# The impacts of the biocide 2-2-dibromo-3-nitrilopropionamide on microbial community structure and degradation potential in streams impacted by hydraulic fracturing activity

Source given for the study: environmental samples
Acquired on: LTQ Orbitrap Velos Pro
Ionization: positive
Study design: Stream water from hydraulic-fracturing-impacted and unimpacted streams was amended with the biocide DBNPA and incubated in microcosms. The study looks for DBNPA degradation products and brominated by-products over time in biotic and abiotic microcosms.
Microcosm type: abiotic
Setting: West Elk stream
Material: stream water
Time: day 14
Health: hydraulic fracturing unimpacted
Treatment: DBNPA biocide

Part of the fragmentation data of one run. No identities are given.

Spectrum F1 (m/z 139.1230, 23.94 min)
(111.0917,999)
(139.1230,793)
(98.0964,755)
(97.0760,458)
(122.0965,313)
(124.0996,291)
(96.0808,125)
(72.0708,70)
(55.0757,61)
(89.9617,56)

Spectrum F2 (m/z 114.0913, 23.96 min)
(72.0807,999)
(97.0841,131)
(96.0807,104)
(86.0600,74)
(86.0963,49)

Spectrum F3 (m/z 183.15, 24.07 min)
(139.1230,999)
(183.1492,930)
(165.1387,830)
(125.1074,779)
(140.1308,587)
(105.0335,359)
(72.0807,233)
(112.0757,202)
(111.0916,83)
(138.0915,82)
(140.1069,72)
(124.1123,57)
(142.1228,56)
(137.1074,50)

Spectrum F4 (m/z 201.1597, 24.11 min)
(158.1176,999)
(157.1337,491)
(113.1073,397)
(184.1332,347)
(183.1493,280)
(139.1230,100)
(97.0760,54)

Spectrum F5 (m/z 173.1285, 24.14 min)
(87.0916,999)
(155.1179,535)
(111.0917,202)
(70.0651,127)
(114.0913,108)
(155.0703,84)
(141.1022,59)
(86.0838,49)
(129.1022,47)

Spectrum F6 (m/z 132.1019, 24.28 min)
(116.1070,999)
(89.0790,692)
(88.0757,412)
(115.0948,85)
(114.9713,48)

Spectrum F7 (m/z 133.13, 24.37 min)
(89.0790,999)
(116.1070,858)
(88.0756,530)
(115.0948,161)
(116.0703,46)

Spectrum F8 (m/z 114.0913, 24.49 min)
(72.0807,999)
(96.0808,177)
(97.0841,137)
(86.0964,70)
(86.0600,45)
(70.0651,45)

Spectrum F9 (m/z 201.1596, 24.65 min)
(158.1176,999)
(157.1337,514)
(113.1073,418)
(184.1333,331)
(183.1493,287)
(139.1230,114)
(97.0760,52)

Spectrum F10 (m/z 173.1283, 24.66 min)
(87.0916,999)
(155.1180,433)
(111.0917,151)
(114.0914,130)
(70.0651,124)
(155.0703,95)
(86.0837,65)
(129.1022,47)
(141.1023,43)

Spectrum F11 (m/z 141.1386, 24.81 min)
(112.0995,999)
(124.1121,679)
(98.0964,344)
(96.0808,293)
(97.0760,252)
(111.0917,136)
(100.1120,134)
(70.0651,83)
(141.1386,72)
(113.1073,50)

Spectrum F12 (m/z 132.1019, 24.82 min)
(116.1070,999)
(89.0790,728)
(88.0756,390)
(115.0947,90)
(119.9741,50)
(73.0843,46)
(96.9605,44)

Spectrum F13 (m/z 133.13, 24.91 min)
(116.1070,999)
(89.0790,905)
(88.0757,397)
(115.0947,141)
(96.0377,41)

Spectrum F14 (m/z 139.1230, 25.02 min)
(111.0917,999)
(139.1230,772)
(98.0964,696)
(97.0760,433)
(124.0994,384)
(122.0966,347)
(96.0807,142)
(121.0395,89)
(64.9323,53)
(56.9803,52)
(50.9487,51)
(56.9897,49)
(115.9183,47)

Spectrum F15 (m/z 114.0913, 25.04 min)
(72.0807,999)
(97.0841,152)
(96.0807,140)
(86.0964,63)
(97.0647,51)
(86.0599,50)

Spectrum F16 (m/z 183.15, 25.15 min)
(165.1387,999)
(139.1230,898)
(183.1492,887)
(125.1074,628)
(105.0335,416)
(140.1309,416)
(72.0807,202)
(112.0757,149)
(111.0916,93)
(138.0913,68)
(137.1073,58)
(138.1152,56)
(124.1120,56)
(140.1069,51)

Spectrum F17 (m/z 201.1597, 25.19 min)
(158.1176,999)
(113.1074,417)
(157.1337,410)
(184.1333,342)
(183.1493,259)
(139.1231,104)
(97.0760,43)

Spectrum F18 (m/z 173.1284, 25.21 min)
(87.0916,999)
(155.1179,381)
(70.0650,163)
(111.0916,143)
(114.0913,94)
(155.0703,91)
(141.1022,58)
(128.1434,51)
(86.0838,49)
(100.1119,47)
(156.1019,42)

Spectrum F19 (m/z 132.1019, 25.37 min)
(89.0790,999)
(116.1070,896)
(88.0756,514)
(115.0947,133)
(119.9750,53)

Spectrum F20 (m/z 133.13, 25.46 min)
(89.0790,999)
(116.1070,903)
(88.0757,499)
(115.0948,179)
(72.0807,45)
(115.0505,44)
(100.9825,40)

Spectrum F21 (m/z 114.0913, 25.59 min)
(72.0807,999)
(97.0841,167)
(96.0807,150)
(86.0963,65)
(86.0600,48)
(97.0648,45)

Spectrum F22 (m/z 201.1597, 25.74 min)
(158.1175,999)
(157.1336,446)
(113.1073,401)
(184.1332,326)
(183.1492,270)
(139.1230,113)
(97.0760,45)

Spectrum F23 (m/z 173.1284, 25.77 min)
(87.0917,999)
(155.1180,406)
(111.0917,167)
(70.0651,149)
(114.0914,87)
(141.1023,56)
(155.0704,49)
(86.0838,48)

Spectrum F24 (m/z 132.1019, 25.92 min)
(89.0790,999)
(116.1070,924)
(88.0756,582)
(115.0948,158)
(73.0842,54)
(86.0467,46)

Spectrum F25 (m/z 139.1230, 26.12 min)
(111.0916,999)
(98.0964,924)
(139.1231,921)
(97.0760,437)
(124.0995,401)
(122.0965,238)
(96.0806,235)
(110.8941,77)
(97.9879,69)
(74.9770,69)
(79.1064,66)
(95.0153,64)
(92.8738,63)
(62.9459,58)

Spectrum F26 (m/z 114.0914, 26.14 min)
(72.0807,999)
(96.0807,157)
(97.0841,138)
(86.0600,69)
(86.0964,60)
(70.0650,41)

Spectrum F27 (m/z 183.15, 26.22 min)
(165.1386,999)
(183.1492,982)
(139.1230,865)
(125.1074,555)
(140.1308,425)
(105.0335,336)
(72.0807,130)
(112.0757,129)
(111.0917,100)
(138.0914,67)
(140.1070,65)
(124.1119,55)

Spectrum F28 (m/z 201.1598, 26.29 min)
(158.1176,999)
(157.1337,442)
(113.1074,406)
(184.1333,312)
(183.1493,270)
(139.1231,94)
(97.0760,47)

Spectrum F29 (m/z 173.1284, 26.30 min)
(87.0916,999)
(155.1180,433)
(111.0917,128)
(70.0651,124)
(114.0913,105)
(155.0704,102)
(86.0838,66)
(128.1435,64)

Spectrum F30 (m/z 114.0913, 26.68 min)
(72.0807,999)
(97.0841,181)
(96.0807,156)
(86.0601,80)
(86.0964,74)
(70.0651,43)

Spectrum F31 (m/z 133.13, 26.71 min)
(89.0790,999)
(116.1070,776)
(88.0756,407)
(115.0948,113)
(62.9894,45)

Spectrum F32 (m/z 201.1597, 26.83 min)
(158.1176,999)
(157.1336,432)
(113.1073,412)
(184.1332,322)
(183.1492,263)
(139.1231,101)
(97.0760,48)

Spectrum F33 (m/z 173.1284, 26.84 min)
(87.0916,999)
(155.1180,451)
(111.0917,181)
(70.0651,130)
(155.0703,120)
(114.0914,118)
(141.1023,61)
(129.1021,48)
(86.0838,42)
(112.0758,42)

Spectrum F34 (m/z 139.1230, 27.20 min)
(139.1230,999)
(111.0917,952)
(98.0964,701)
(97.0760,462)
(124.0996,412)
(122.0966,372)
(96.0806,147)
(121.9315,79)
(71.1009,74)
(51.9259,71)
(99.9816,71)
(98.0590,70)
(136.1084,64)
(84.0664,64)

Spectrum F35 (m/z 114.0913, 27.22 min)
(72.0807,999)
(96.0807,162)
(97.0841,133)
(86.0964,64)
(86.0600,48)
(97.0649,45)

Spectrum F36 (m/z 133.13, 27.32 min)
(116.1070,999)
(89.0790,710)
(88.0756,339)
(115.0947,124)
(114.9716,43)

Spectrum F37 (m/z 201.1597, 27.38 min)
(158.1176,999)
(157.1337,458)
(113.1074,418)
(184.1333,323)
(183.1493,291)
(139.1231,134)
(97.0760,55)

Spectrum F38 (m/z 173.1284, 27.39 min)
(87.0916,999)
(155.1179,424)
(70.0651,127)
(111.0917,126)
(114.0914,80)
(155.0703,54)
(141.1023,46)
(86.0838,42)

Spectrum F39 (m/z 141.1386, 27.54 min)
(112.0995,999)
(124.1121,718)
(98.0964,372)
(96.0808,306)
(97.0760,268)
(111.0917,151)
(100.1120,146)
(70.0651,99)
(141.1387,94)
(113.1073,50)

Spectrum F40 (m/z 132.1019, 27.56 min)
(89.0790,999)
(116.1070,680)
(88.0757,433)
(115.0947,141)
(114.9712,59)
(119.9744,51)
(115.0504,45)
(72.0807,40)

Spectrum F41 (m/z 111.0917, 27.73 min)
(92.1232,999)
(88.0825,891)
(72.9144,877)
(50.9232,836)
(74.0989,804)

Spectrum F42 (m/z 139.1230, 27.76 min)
(111.0916,999)
(139.1230,863)
(98.0964,735)
(97.0760,476)
(122.0965,291)
(124.0994,253)
(121.0280,91)
(96.0805,78)
(75.0894,67)
(60.0301,62)
(108.8811,60)
(68.0843,59)
(65.9391,57)

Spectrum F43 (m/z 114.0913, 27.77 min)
(72.0807,999)
(96.0808,155)
(97.0841,131)
(86.0964,66)
(86.0601,56)
(97.0648,42)

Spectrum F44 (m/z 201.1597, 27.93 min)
(158.1176,999)
(157.1336,431)
(113.1073,406)
(184.1332,318)
(183.1492,271)
(139.1230,107)

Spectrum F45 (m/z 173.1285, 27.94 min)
(87.0916,999)
(155.1179,393)
(111.0917,129)
(70.0651,125)
(114.0913,88)
(155.0703,76)
(141.1023,43)

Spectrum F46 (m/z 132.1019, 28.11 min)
(89.0790,999)
(116.1070,728)
(88.0756,452)
(115.0947,151)
(105.0697,47)

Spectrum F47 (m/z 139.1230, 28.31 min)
(111.0917,999)
(98.0964,673)
(139.1230,639)
(97.0759,386)
(122.0964,300)
(124.0995,224)
(121.0284,174)
(96.0809,90)
(136.0053,80)
(68.9547,71)
(123.0274,61)
(100.0227,54)
(85.9222,52)
(125.1649,51)

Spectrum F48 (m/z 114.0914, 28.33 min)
(72.0807,999)
(96.0807,173)
(97.0841,143)
(86.0964,65)
(86.0599,57)
(97.0648,52)

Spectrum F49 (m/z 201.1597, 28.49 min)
(158.1175,999)
(157.1336,467)
(113.1073,435)
(184.1332,328)
(183.1492,286)
(139.1230,107)
(97.0760,53)

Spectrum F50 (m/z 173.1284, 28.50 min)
(87.0916,999)
(155.1179,468)
(70.0650,153)
(111.0916,123)
(155.0704,87)
(114.0914,84)
(141.1022,51)
(86.0839,40)

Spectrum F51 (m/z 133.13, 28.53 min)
(89.0790,999)
(116.1070,706)
(88.0756,511)
(115.0948,137)
(77.9638,41)

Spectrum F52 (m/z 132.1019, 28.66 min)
(89.0790,999)
(116.1070,718)
(88.0756,558)
(115.0947,202)
(115.0505,71)
(89.8937,63)
(105.1275,51)
(103.1258,47)
(119.9739,46)
(129.0937,43)
(104.9720,42)
(116.0815,41)
(95.9386,40)

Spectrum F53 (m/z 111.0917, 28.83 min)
(82.0637,999)
(51.0490,975)
(55.0317,953)
(80.8863,938)
(53.9359,910)

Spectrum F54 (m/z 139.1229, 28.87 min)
(111.0916,999)
(98.0964,900)
(139.1230,878)
(97.0760,518)
(124.0995,421)
(122.0964,399)
(96.0807,146)
(121.0283,120)
(119.0833,79)
(71.9843,72)
(119.0102,68)
(103.9396,66)
(64.0567,63)
(82.9654,61)

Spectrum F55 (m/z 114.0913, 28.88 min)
(72.0807,999)
(97.0841,143)
(96.0807,116)
(86.0600,57)
(86.0964,55)

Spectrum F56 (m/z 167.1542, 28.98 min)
(167.1543,999)
(125.1074,523)
(139.1230,148)
(126.1277,62)
(124.1122,60)
(150.1278,52)
(122.0965,37)
(139.0868,24)

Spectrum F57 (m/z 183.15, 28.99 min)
(183.1492,999)
(165.1386,878)
(139.1230,797)
(125.1074,520)
(140.1308,374)
(105.0335,328)
(72.0807,148)
(112.0756,109)
(111.0917,90)
(140.1070,55)
(137.1073,55)
(138.0914,54)
(124.1122,45)
(142.1229,35)

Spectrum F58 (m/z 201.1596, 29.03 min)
(158.1176,999)
(157.1336,485)
(113.1073,405)
(184.1332,346)
(183.1492,280)
(139.1230,120)
(97.0760,54)

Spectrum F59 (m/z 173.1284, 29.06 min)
(87.0916,999)
(155.1180,460)
(70.0651,121)
(111.0916,112)
(155.0703,83)
(114.0913,77)

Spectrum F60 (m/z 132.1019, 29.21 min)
(89.0790,999)
(116.1069,746)
(88.0756,463)
(115.0947,152)
(115.0505,78)
(72.0810,42)
(90.8894,42)

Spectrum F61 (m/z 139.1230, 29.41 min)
(111.0916,999)
(98.0964,919)
(139.1231,712)
(97.0759,360)
(122.0964,322)
(124.0993,231)
(121.1013,78)
(121.0286,64)
(120.1583,57)
(67.9571,56)
(128.0556,55)
(72.0148,55)
(114.8508,53)
(67.0675,52)

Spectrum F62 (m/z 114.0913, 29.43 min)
(72.0807,999)
(97.0841,161)
(96.0808,104)
(86.0964,69)
(86.0599,65)
(70.0651,43)

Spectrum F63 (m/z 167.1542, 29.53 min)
(167.1543,999)
(125.1074,471)
(139.1230,176)
(124.1121,66)
(126.1277,54)
(122.0964,40)
(150.1277,29)
(138.1153,22)

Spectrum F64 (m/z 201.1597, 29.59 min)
(158.1176,999)
(157.1336,462)
(113.1073,401)
(184.1332,338)
(183.1492,264)
(139.1230,116)
(97.0760,52)

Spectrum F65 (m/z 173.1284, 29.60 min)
(87.0916,999)
(155.1179,501)
(111.0916,156)
(70.0650,131)
(114.0914,80)
(155.0703,72)
(141.1024,48)
(86.0838,40)

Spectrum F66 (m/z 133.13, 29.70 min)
(89.0790,999)
(116.1070,655)
(88.0756,482)
(115.0946,79)

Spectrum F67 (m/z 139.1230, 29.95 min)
(111.0917,999)
(98.0964,730)
(139.1230,675)
(97.0761,357)
(122.0967,235)
(124.0994,186)
(94.0640,55)
(123.0484,55)
(88.0848,52)
(70.9999,49)
(83.8737,49)
(50.9414,49)
(99.9689,48)
(53.0130,45)

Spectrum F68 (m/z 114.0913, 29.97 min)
(72.0807,999)
(97.0841,142)
(96.0808,133)
(86.0964,49)
(97.0648,41)

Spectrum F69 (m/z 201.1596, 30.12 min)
(158.1176,999)
(157.1336,481)
(113.1073,437)
(184.1332,321)
(183.1492,283)
(139.1230,132)
(97.0760,53)
(115.1230,45)

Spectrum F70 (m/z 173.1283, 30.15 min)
(87.0917,999)
(155.1180,400)
(70.0651,144)
(155.0703,102)
(111.0917,97)
(114.0914,59)

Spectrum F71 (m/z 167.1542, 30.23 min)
(167.1543,999)
(125.1074,459)
(139.1230,164)
(126.1276,77)
(124.1122,55)
(150.1278,39)
(122.0964,36)
(96.0807,35)
(152.1306,21)

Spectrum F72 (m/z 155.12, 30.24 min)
(137.1074,999)
(112.0757,343)
(114.0914,140)
(155.1181,86)

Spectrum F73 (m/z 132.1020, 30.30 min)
(89.0790,999)
(116.1071,480)
(88.0756,455)
(115.0947,145)
(115.0502,57)

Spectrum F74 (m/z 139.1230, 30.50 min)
(111.0917,999)
(98.0964,634)
(139.1230,615)
(97.0760,472)
(122.0965,307)
(124.0994,199)
(96.0810,99)
(121.0284,61)
(54.9514,55)
(59.0838,51)
(76.8827,49)
(63.0349,48)
(58.0230,47)
(58.9807,46)

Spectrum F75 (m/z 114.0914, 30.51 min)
(72.0807,999)
(97.0841,120)
(96.0807,109)
(86.0600,51)
(86.0964,50)

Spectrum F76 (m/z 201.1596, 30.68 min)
(158.1176,999)
(157.1337,483)
(113.1073,405)
(184.1333,332)
(183.1493,274)
(139.1231,114)
(97.0760,50)

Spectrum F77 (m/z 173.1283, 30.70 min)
(87.0917,999)
(155.1180,430)
(70.0651,162)
(111.0917,130)
(155.0704,100)
(114.0913,57)
(128.1435,49)

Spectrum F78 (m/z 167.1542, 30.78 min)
(167.1543,999)
(125.1074,480)
(139.1231,166)
(126.1278,73)
(124.1120,48)
(122.0965,35)
(150.1280,25)

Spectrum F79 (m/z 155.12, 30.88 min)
(137.1074,999)
(112.0757,300)
(114.0914,148)
(155.1181,72)
(111.0917,46)

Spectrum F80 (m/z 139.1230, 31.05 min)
(98.0964,999)
(111.0916,997)
(139.1230,765)
(97.0760,511)
(122.0964,325)
(124.0996,259)
(96.0807,103)
(121.1017,76)
(111.0555,70)
(110.0841,69)
(134.8714,64)
(118.9915,63)
(96.0656,56)
(78.9461,55)

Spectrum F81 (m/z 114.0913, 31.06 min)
(72.0807,999)
(96.0807,136)
(97.0841,135)
(86.0600,51)
(86.0963,50)

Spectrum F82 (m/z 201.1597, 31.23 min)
(158.1176,999)
(157.1336,488)
(113.1073,426)
(184.1332,339)
(183.1492,274)
(139.1230,121)
(97.0760,55)
(115.1229,43)

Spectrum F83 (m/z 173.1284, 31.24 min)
(87.0916,999)
(155.1179,416)
(70.0651,147)
(111.0917,133)
(155.0705,105)
(114.0913,65)
(141.1022,42)

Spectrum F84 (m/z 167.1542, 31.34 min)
(167.1543,999)
(125.1074,459)
(139.1230,148)
(124.1120,61)
(126.1278,56)
(122.0965,35)
(150.1274,28)

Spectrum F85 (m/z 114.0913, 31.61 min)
(72.0807,999)
(97.0841,151)
(96.0807,135)
(86.0965,67)
(86.0601,48)
(70.0651,40)

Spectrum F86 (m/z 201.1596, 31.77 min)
(158.1176,999)
(157.1336,483)
(113.1073,432)
(184.1332,334)
(183.1492,280)
(139.1230,132)
(97.0760,59)

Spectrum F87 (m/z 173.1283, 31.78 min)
(87.0917,999)
(155.1179,442)
(70.0651,136)
(111.0917,133)
(155.0703,105)
(114.0913,68)
(141.1023,47)

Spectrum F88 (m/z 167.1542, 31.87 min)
(167.1543,999)
(125.1074,455)
(139.1230,180)
(126.1277,79)
(124.1121,52)
(122.0963,36)
(150.1278,34)
(152.1308,23)
(138.1154,22)

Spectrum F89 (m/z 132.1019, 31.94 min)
(89.0790,999)
(116.1070,530)
(88.0756,490)
(115.0947,159)
(117.0004,45)
(85.9944,44)
(117.8421,42)
(50.9042,42)

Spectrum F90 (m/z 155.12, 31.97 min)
(137.1074,999)
(112.0757,309)
(114.0913,155)
(155.1180,86)
(111.0915,40)

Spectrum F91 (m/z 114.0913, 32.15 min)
(72.0807,999)
(97.0841,178)
(96.0807,154)
(86.0600,65)
(86.0964,57)
(97.0648,46)
